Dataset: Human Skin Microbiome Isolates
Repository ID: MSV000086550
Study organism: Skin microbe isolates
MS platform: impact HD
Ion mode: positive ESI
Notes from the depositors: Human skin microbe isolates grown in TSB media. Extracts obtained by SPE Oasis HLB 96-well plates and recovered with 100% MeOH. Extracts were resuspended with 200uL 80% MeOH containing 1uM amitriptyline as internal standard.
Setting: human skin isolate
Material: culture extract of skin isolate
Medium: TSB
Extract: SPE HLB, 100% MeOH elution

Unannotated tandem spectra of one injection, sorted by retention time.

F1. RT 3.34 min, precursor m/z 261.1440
ProductMz	Int.
86.0610	502
91.0201	390
103.0217	1335
105.0379	1099
113.0033	997
114.0105	484
114.0605	496
120.0507	10000
121.0553	605
132.0527	641
146.0715	353
188.1216	2671
216.1191	581

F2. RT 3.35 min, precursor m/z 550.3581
ProductMz	Int.
70.0266	1072
86.0611	537
112.0811	477
116.0403	489
169.1101	1395
183.1269	3733
197.1073	919
211.1245	5059
211.1611	894
212.1277	549
213.1043	371
229.1368	10000
230.1400	1033
239.1581	938
306.2058	399
324.2172	1085
342.2288	542
439.2859	381

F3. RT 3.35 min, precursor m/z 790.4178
ProductMz	Int.
116.0396	2119
155.0565	1892
183.1276	2534
211.1247	2484
213.1035	2124
215.1193	2192
217.1142	2161
229.1374	10000
230.0958	2216
244.1127	4495
245.1100	2666
261.1078	1792
286.1628	2079
326.1963	3884
348.1580	2542
383.2215	8301
384.2228	1744
790.4173	3706

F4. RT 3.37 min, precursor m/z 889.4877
ProductMz	Int.
155.0562	354
217.1148	920
229.1370	2717
230.1401	338
235.1269	392
245.1120	964
263.1241	867
286.1629	1114
360.1827	775
383.2212	10000
384.2243	2103
385.2263	315
399.1962	578
530.2958	533
627.3507	3718
628.3535	1384
790.4173	335
889.4866	2415

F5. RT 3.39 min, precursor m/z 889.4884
ProductMz	Int.
155.0562	385
217.1146	966
229.1370	2842
230.1402	351
235.1270	397
245.1119	1014
263.1242	869
286.1629	1187
360.1830	801
383.2212	10000
384.2241	2081
385.2267	324
399.1957	590
530.2958	536
627.3505	3589
628.3536	1362
790.4174	342
889.4870	2208

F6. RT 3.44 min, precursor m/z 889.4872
ProductMz	Int.
155.0559	478
217.1143	1207
229.1368	3362
230.1397	440
235.1265	396
245.1116	1183
263.1238	1041
286.1626	1310
326.1972	404
337.2135	354
360.1826	898
383.2209	10000
384.2238	2130
399.1960	556
530.2950	546
627.3502	3293
628.3535	1223
889.4867	1790

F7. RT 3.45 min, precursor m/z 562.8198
ProductMz	Int.
70.0269	4993
116.0403	3777
120.0508	2827
171.1259	9048
183.1270	3037
199.0873	5933
199.1230	3989
217.1146	3250
227.0847	9272
229.1009	3870
229.1366	5649
230.0966	3289
244.1126	5054
245.1102	4607
342.1710	5928
344.1713	10000
455.2605	7080
472.2871	3455

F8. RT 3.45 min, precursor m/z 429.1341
ProductMz	Int.
130.0363	812
167.0360	1697
168.0395	312
185.0489	3604
186.0519	552
195.0343	1066
213.0466	3530
214.0491	543
236.0644	1418
252.0609	1154
254.0763	10000
255.0798	1912
264.0622	548
282.0736	1782
283.0760	449
296.0886	405

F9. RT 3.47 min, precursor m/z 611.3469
ProductMz	Int.
70.0270	1119
86.0610	826
116.0402	1835
169.1100	1113
197.1072	1823
201.1025	1103
211.1244	741
229.1364	1329
245.0969	10000
246.1005	1268
259.1398	1072
287.1361	856
296.1844	2125
342.1717	1489
395.2563	963
455.2594	1268
583.3232	2155
584.3257	794

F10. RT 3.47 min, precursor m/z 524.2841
ProductMz	Int.
70.0267	2037
116.0400	1420
130.0364	2360
155.0351	2561
169.0522	7090
181.0746	4514
215.1201	9155
225.1205	5859
226.1260	1628
229.1375	1416
266.1136	3367
282.1467	8130
283.1492	1759
310.1427	10000
311.1458	2607
395.2209	5020
396.2224	1489
411.1967	3979

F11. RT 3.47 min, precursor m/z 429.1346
ProductMz	Int.
70.0263	948
116.0399	1417
120.0510	1004
130.0359	1976
167.0360	3022
185.0484	7017
195.0343	2412
212.0622	1038
213.0466	6045
214.0498	959
236.0654	1484
252.0600	1177
254.0765	10000
255.0786	2194
282.0737	1968
296.0903	6255
297.0912	1338
335.1477	1428

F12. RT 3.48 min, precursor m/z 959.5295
ProductMz	Int.
142.0954	2144
217.1136	1469
227.0848	1289
229.1369	3977
244.1122	1301
245.1101	1522
305.1739	1516
326.1609	1948
326.1960	1405
333.1703	3582
383.2209	10000
384.2243	2197
548.2703	3872
577.3002	2323
627.3504	4348
628.3546	1661
792.3988	2520
959.5286	1345
